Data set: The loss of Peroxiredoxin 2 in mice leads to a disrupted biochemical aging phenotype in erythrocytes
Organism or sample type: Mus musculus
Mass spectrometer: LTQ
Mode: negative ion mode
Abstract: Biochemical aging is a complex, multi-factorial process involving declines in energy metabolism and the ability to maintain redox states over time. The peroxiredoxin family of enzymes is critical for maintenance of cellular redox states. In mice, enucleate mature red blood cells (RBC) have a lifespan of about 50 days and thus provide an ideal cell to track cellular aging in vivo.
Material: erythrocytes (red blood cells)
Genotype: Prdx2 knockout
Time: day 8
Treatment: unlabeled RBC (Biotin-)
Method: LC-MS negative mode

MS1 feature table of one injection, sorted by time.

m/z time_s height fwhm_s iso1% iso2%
826.5 371 4.1e3 7 - -
627.5 371 3.4e3 6 - -
725.1 371 3.0e3 4 - -
809.3 371 2.8e3 3 - -
216.3 371 2.6e3 4 - -
901.6 371 2.6e3 6 - -
361.2 371 2.4e3 3 - -
658.9 371 9.2e3 9 - -
399.0 371 6.8e3 9 - -
689.8 371 6.8e3 6 - -
565.6 371 6.6e3 7 - -
479.9 371 6.5e3 3 - -
849.9 371 5.5e3 3 - -
796.5 371 5.4e3 3 - -
397.7 371 5.1e3 6 - -
624.7 371 5.1e3 6 - -
695.7 371 4.3e3 8 - -
354.3 371 4.2e3 4 - -
670.5 371 3.8e3 4 - -
421.1 371 3.5e3 4 - -
658.0 371 3.4e3 3 - -
412.5 371 3.3e3 6 - -
593.8 371 2.7e3 4 - -
376.4 371 1.8e3 5 - -
506.1 371 1.1e4 3 - -
720.7 371 8.3e3 2 - -
474.4 371 4.7e3 5 - -
508.5 371 4.5e3 6 - -
394.3 371 4.2e3 4 - -
726.4 371 3.9e3 9 - -
706.3 371 3.3e3 5 - -
678.6 371 3.0e3 5 - -
292.4 371 2.8e3 5 - -
432.5 371 1.8e3 5 - -
692.4 372 7.1e3 3 - -
667.6 372 5.0e3 4 - -
578.8 372 4.3e3 11 - -
610.4 372 4.3e3 6 - -
724.5 372 3.7e3 4 - -
705.8 372 3.7e3 2 - -
224.2 372 3.3e3 7 - -
338.5 372 2.3e3 6 - -
580.5 372 2.3e3 5 - -
825.4 372 2.1e3 3 - -
630.5 372 1.4e4 6 - -
506.6 372 1.1e4 6 - -
848.1 372 1.0e4 14 - -
819.4 372 7.7e3 4 - -
662.4 372 7.4e3 2 - -
396.6 372 6.6e3 4 - -
535.9 372 5.9e3 6 - -
636.9 372 5.9e3 5 - -
878.5 372 4.8e3 2 - -
178.2 372 4.6e3 14 - -
425.4 372 4.1e3 14 - -
329.7 372 4.0e3 1 - -
419.2 372 3.9e3 3 - -
632.8 372 3.2e3 8 - -
526.5 373 7.5e3 4 - -
871.6 373 6.8e3 6 - -
902.6 373 6.2e3 5 - -
867.3 373 5.3e3 3 - -
326.5 373 4.6e3 3 - -
372.3 373 4.1e3 3 - -
890.3 373 4.0e3 4 - -
369.3 373 3.9e3 5 - -
208.1 373 3.3e3 2 - -
479.5 373 2.2e3 7 - -
218.2 373 2.2e3 6 - -
673.6 373 2.1e3 4 - -
372.8 373 7.4e3 3 - -
888.1 373 7.3e3 10 - -
880.9 373 4.8e3 9 - -
480.4 373 4.3e3 3 - -
840.3 373 3.9e3 17 - -
864.1 373 3.9e3 3 - -
802.2 373 2.8e3 3 - -
370.5 373 2.0e3 6 - -
377.4 373 1.6e3 3 - -
791.5 374 1.4e4 7 - -
847.2 374 1.1e4 10 - -
751.6 374 5.4e3 7 - -
690.2 374 4.5e3 4 - -
400.0 374 3.6e3 6 - -
382.5 374 3.3e3 5 - -
217.2 374 2.8e3 6 - -
202.2 374 2.6e3 15 - -
290.3 374 2.0e3 5 - -
859.7 374 1.2e4 7 - -
841.6 374 8.8e3 5 - -
877.6 374 5.8e3 9 - -
423.4 374 5.6e3 3 - -
797.4 374 3.9e3 10 - -
521.5 374 3.7e3 8 - -
675.6 374 3.4e3 4 - -
700.5 374 3.2e3 6 - -
192.2 374 3.0e3 6 - -
305.3 374 2.0e3 5 - -
394.7 374 2.0e3 4 - -
525.6 374 1.5e3 3 - -
917.7 374 1.4e3 4 - -
929.4 374 1.3e3 7 - -
805.2 374 1.2e4 4 47 -
880.3 374 5.3e3 4 - -
710.7 374 5.1e3 6 - -
267.3 374 3.9e3 16 - -
905.2 374 3.6e3 4 - -
644.7 374 3.5e3 3 - -
592.6 374 3.4e3 4 - -
280.3 374 2.7e3 6 - -
817.3 375 5.0e3 3 - -
824.3 375 4.8e3 6 - -
674.6 375 4.7e3 2 - -
392.3 375 3.8e3 4 - -
324.4 375 3.6e3 3 - -
631.3 375 3.3e3 2 59 -
707.5 375 3.1e3 3 - -
582.5 375 2.7e3 2 - -
456.5 375 2.7e3 3 - -
395.4 375 2.4e3 6 - -
553.6 375 2.2e3 3 - -
612.2 375 2.1e3 4 - -
416.4 375 2.0e3 3 - -
686.7 375 1.9e3 2 - -
866.1 375 1.4e4 6 39 -
228.3 375 8.8e3 12 - -
780.3 375 7.8e3 7 49 -
872.2 375 6.4e3 4 - -
888.9 375 5.3e3 6 - -
884.2 375 4.8e3 12 - -
869.1 375 4.2e3 3 - -
258.8 375 3.6e3 2 - -
892.0 375 3.5e3 3 - -
635.2 375 3.3e3 3 - -
375.1 375 3.1e3 4 - -
309.4 375 2.9e3 4 - -
583.5 375 2.8e3 10 - -
678.8 375 2.7e3 3 - -
851.0 375 2.6e3 4 - -
734.3 375 2.6e3 6 - -
931.9 375 2.3e3 3 - -
668.3 375 2.2e3 4 - -
810.7 375 2.1e3 3 75 -
908.3 375 2.0e3 6 - -
543.5 375 2.0e3 4 - -
547.4 375 1.4e3 3 - -
750.5 376 6.5e3 12 - -
885.0 376 5.5e3 9 - -
661.7 376 4.4e3 4 - -
816.3 376 3.9e3 3 - -
828.2 376 3.0e3 3 - -
878.4 376 2.9e3 2 - -
534.7 376 2.8e3 2 - -
788.4 376 2.7e3 5 - -
624.1 376 2.6e3 3 - -
397.2 376 2.4e3 3 - -
235.2 376 2.4e3 5 - -
401.1 376 2.3e3 5 - -
883.0 376 2.2e3 2 - -
393.8 376 2.1e3 3 - -
771.7 376 2.0e3 3 - -
705.1 376 1.4e3 4 - -
425.2 376 1.2e4 2 35 14
579.4 376 4.1e3 6 - -
541.6 376 2.9e3 4 - -
355.4 376 1.4e3 3 - -
818.2 377 1.1e4 16 - -
870.1 377 8.1e3 5 - -
542.1 377 3.1e3 4 - -
839.8 377 2.7e3 2 - -
413.3 377 2.0e3 4 - -
296.4 377 1.8e3 3 - -
844.2 377 8.6e3 10 - -
830.5 377 4.8e3 3 - -
142.5 377 3.2e3 4 - -
954.6 377 1.4e3 2 - -
310.4 377 1.3e3 3 - -
937.7 377 1.2e3 3 - -
383.3 377 1.2e3 3 - -
396.9 378 1.9e3 3 - -
306.2 378 1.2e3 4 - -
243.0 378 1.1e4 15 - -
429.1 378 1.8e3 3 - -
440.5 378 5.0e3 5 - -
376.5 378 1.9e3 6 - -
408.9 378 1.7e3 5 - -
414.7 378 1.5e3 7 - -
402.1 378 1.5e3 7 - -
506.9 378 1.5e3 4 - -
434.0 378 1.3e3 4 - -
428.0 378 1.3e3 2 - -
356.7 379 4.4e3 6 - -
513.3 379 1.7e3 5 - -
323.4 379 1.1e3 3 - -
400.9 379 3.2e3 6 - -
524.4 379 2.9e3 6 - -
272.4 379 2.6e3 3 - -
454.5 379 2.2e3 2 - -
535.3 379 2.2e3 5 - -
445.0 379 2.1e3 3 - -
